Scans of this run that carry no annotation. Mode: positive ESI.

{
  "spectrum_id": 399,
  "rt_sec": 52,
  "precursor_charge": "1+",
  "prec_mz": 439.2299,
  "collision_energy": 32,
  "masses": [57.0702, 69.0698, 74.9061, 75.0381, 95.0852, 97.0647, 99.0444, 109.1013, 113.0593, 115.0751, 123.0414, 123.0799, 137.0568, 137.0958, 139.0741, 149.0968, 179.1053, 193.0833, 195.0987, 209.0785, 237.1103, 267.1181, 293.1334, 300.9926, 309.1668, 325.1618, 439.2338],
  "heights": [4, 5, 4, 5, 10, 13, 6, 6, 7, 5, 9, 15, 5, 7, 5, 4, 5, 7, 7, 6, 5, 8, 5, 14, 9, 7, 100]
}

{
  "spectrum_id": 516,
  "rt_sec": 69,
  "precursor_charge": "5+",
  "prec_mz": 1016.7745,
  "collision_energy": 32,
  "masses": [356.1620, 640.8912, 641.3922, 641.8932, 987.5989, 1016.7645, 1082.9227, 1083.2653, 1106.6176, 1106.9524, 1115.6216, 1115.9512, 1116.2826, 1116.6173, 1116.9487, 1183.7175, 1184.7214, 1258.3472, 1258.6830, 1259.0208, 1267.3450, 1267.6797, 1268.0159, 1268.3510, 1268.6859, 1269.0209, 1280.7690, 1281.7728],
  "heights": [12, 65, 54, 16, 11, 82, 13, 11, 17, 14, 20, 47, 41, 29, 15, 21, 12, 19, 19, 12, 34, 86, 100, 65, 30, 14, 23, 18]
}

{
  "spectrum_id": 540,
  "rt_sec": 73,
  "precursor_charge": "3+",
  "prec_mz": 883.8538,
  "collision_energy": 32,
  "masses": [183.1485, 185.1645, 195.1131, 227.1026, 298.1394, 317.1448, 338.1831, 471.2190, 528.2394, 559.8221, 560.3224, 560.8251, 765.4193, 765.9246, 813.1330, 813.4666, 813.8004, 814.1337, 883.8517, 1061.6393, 1062.1490, 1119.6378, 1120.6344, 1219.1975, 1219.6953, 1220.1823, 1221.6892, 1222.7006],
  "heights": [4, 5, 5, 6, 6, 5, 4, 6, 7, 4, 6, 4, 4, 4, 78, 100, 65, 25, 16, 5, 4, 6, 4, 6, 9, 6, 7, 4]
}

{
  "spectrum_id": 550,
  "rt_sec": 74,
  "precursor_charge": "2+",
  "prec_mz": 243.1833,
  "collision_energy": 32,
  "masses": [57.0700, 62.0601, 67.0541, 81.0698, 84.0805, 85.0646, 95.0853, 97.0648, 102.0912, 103.0947, 109.0645, 115.0748, 123.0802, 123.1166, 124.1198, 128.1067, 145.0491, 169.0853, 173.1219, 193.1380, 193.6395, 202.1067, 215.1515, 243.1826, 302.1957, 303.1989, 345.2384, 424.3042],
  "heights": [4, 14, 4, 12, 4, 4, 4, 5, 84, 4, 2, 2, 4, 30, 3, 5, 2, 2, 3, 25, 5, 6, 3, 100, 41, 6, 7, 7]
}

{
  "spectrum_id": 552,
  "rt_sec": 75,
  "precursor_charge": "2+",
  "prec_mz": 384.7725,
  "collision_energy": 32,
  "masses": [62.0599, 67.0541, 72.0804, 81.0696, 84.0805, 85.0646, 95.0852, 97.0641, 99.0438, 102.0912, 109.0644, 111.0438, 121.0618, 123.0414, 123.0799, 123.1164, 128.1068, 137.0573, 181.0828, 184.1690, 202.1067, 234.1776, 255.1199, 284.1843, 334.7287, 384.7713, 585.3737, 586.3768],
  "heights": [3, 3, 3, 7, 7, 2, 4, 5, 3, 47, 2, 4, 3, 8, 5, 13, 3, 6, 2, 3, 9, 4, 6, 3, 5, 100, 9, 2]
}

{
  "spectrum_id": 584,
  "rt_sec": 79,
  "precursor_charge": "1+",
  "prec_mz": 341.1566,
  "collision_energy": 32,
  "masses": [62.9817, 69.0697, 72.0806, 90.9764, 95.0853, 109.0651, 109.1011, 123.0415, 123.0797, 137.0565, 169.0858, 181.0834, 183.0628, 184.0728, 201.0634, 201.0857, 201.1075, 205.0443, 205.0809, 209.0780, 211.0933, 253.1394, 269.1867, 270.1874, 273.0369, 273.0704, 273.1148, 341.1600],
  "heights": [23, 3, 3, 3, 4, 3, 3, 8, 4, 8, 3, 5, 9, 4, 3, 100, 3, 9, 3, 23, 7, 3, 3, 3, 4, 88, 5, 91]
}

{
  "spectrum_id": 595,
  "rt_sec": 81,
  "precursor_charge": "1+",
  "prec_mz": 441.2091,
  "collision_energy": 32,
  "masses": [62.9817, 90.9765, 97.0649, 100.9170, 109.1007, 121.0625, 123.0412, 123.0803, 137.0570, 139.0152, 139.0738, 169.9854, 179.0682, 181.0840, 195.0983, 197.0778, 209.0785, 209.1142, 223.0937, 236.8929, 237.0514, 237.1078, 237.9735, 251.1264, 305.9597, 311.1255, 373.2130, 441.2027],
  "heights": [5, 7, 6, 4, 4, 12, 29, 4, 19, 4, 4, 87, 4, 13, 5, 7, 5, 4, 7, 4, 4, 7, 16, 6, 40, 10, 17, 100]
}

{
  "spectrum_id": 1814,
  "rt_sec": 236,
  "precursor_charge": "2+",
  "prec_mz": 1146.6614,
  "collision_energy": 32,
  "masses": [184.0728, 185.0765, 198.0885, 240.0993, 262.9564, 288.9724, 322.0298, 330.0359, 348.0453, 351.2160, 385.2733, 386.0604, 531.2457, 534.2809, 550.3281, 551.3300, 568.3382, 590.3141, 591.3184, 670.2772, 862.9919, 863.4934, 1135.6714, 1136.6697, 1146.6654, 1148.1616, 1157.6522, 1158.6648],
  "heights": [85, 3, 18, 6, 3, 2, 3, 2, 3, 5, 4, 6, 5, 4, 9, 3, 7, 10, 3, 6, 4, 4, 5, 3, 100, 12, 5, 3]
}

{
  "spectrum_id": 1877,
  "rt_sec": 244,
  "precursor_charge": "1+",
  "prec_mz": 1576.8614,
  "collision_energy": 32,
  "masses": [119.0850, 121.1015, 129.6364, 131.0850, 133.1013, 134.5245, 135.1165, 143.0851, 145.1011, 204.5855, 214.6293, 256.9927, 300.9962, 354.2804, 385.2730, 385.3318, 386.2784, 471.7913, 497.8807, 526.2917, 527.2929],
  "heights": [2, 1, 1, 3, 2, 1, 1, 1, 1, 1, 3, 1, 2, 2, 86, 2, 3, 1, 1, 100, 3]
}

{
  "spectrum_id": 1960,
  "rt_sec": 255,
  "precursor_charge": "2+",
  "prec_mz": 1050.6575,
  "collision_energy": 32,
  "masses": [184.0728, 185.0766, 198.0884, 240.0990, 262.9561, 288.9727, 318.9836, 321.2285, 322.0295, 337.2733, 348.0448, 385.2730, 386.0601, 483.2449, 486.2811, 502.3289, 508.2807, 520.3393, 526.2913, 531.3237, 531.8223, 542.3134, 622.2764, 666.3025, 790.9897, 791.4933, 1050.6567, 1061.6499],
  "heights": [60, 3, 15, 5, 2, 2, 2, 2, 2, 5, 3, 16, 3, 2, 3, 7, 5, 4, 59, 3, 2, 5, 4, 2, 2, 2, 100, 2]
}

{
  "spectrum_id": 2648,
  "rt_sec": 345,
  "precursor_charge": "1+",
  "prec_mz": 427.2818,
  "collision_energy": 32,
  "masses": [69.0698, 85.0283, 95.0853, 109.1011, 123.0414, 209.0784, 324.3254, 427.2813],
  "heights": [1, 2, 1, 1, 1, 1, 1, 100]
}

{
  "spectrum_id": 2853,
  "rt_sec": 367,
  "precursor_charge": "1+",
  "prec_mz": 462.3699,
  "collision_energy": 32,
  "masses": [60.0808, 86.0963, 124.9996, 184.0728, 462.3671],
  "heights": [4, 18, 12, 100, 4]
}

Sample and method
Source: Mus musculus
Mass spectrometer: Thermo Q Exactive HF hybrid Orbitrap
Medium: standard chow diet
Material: liver
Project: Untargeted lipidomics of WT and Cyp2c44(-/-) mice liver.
